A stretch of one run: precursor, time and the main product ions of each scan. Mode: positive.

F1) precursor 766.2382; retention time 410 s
strong (>30%): 748.5856
medium (5-30%): 625.5170 184.0726
weak (<5%): 748.5257 339.2896

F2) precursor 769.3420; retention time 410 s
strong (>30%): 766.5681 760.5850 184.0728
medium (5-30%): 761.5854 748.5837 628.5367 625.5164 185.0762
weak (<5%): 627.5327

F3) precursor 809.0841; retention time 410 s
strong (>30%): 769.5918 184.0728
medium (5-30%): 761.5882 760.5819 185.0751
weak (<5%): 628.5379

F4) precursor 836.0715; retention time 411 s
strong (>30%): 184.0732
medium (5-30%): 185.0758
weak (<5%): 809.5858 124.9994

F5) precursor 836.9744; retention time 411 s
strong (>30%): 184.0732
medium (5-30%): 186.0770 185.0758
weak (<5%): 833.9251

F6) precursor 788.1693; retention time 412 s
strong (>30%): 184.0732
medium (5-30%): 185.0761
weak (<5%): 786.5977 186.0772 124.9994

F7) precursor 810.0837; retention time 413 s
strong (>30%): 184.0730
medium (5-30%): 808.0045 524.3699 185.1670 185.0657 184.9596 124.9997
weak (<5%): 184.8641 184.8510 86.0974

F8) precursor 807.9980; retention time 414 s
strong (>30%): 787.6038 786.5994 184.0726
medium (5-30%): 788.6055 749.5042 625.5148 185.0758

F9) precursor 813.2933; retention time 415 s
strong (>30%): 185.0762 184.0733
medium (5-30%): 186.0774
weak (<5%): 811.0062

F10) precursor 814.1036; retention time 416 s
strong (>30%): 185.0759 184.0727
medium (5-30%): 186.0768
weak (<5%): 187.0800 124.9995

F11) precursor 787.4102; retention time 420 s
strong (>30%): 184.0731
medium (5-30%): 785.0808 185.0751 184.9600 124.9998
weak (<5%): 525.3731 86.0976

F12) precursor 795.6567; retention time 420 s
strong (>30%): 787.6050 786.6003 184.0732
medium (5-30%): 788.6078 185.0759
weak (<5%): 654.5531

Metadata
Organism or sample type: Mus musculus
Preparation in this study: Plasma from 10-month-old offspring analysed by untargeted QTOF LC-MS; pooled plasma, experiment pool and lipid standard runs included.
Sample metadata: time: 10 months; material: plasma; treatment: maternal control diet, no BPA
Study: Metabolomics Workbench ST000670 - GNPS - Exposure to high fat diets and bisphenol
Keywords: Metabolomics Workbench, ST000670, MS analysis
MassIVE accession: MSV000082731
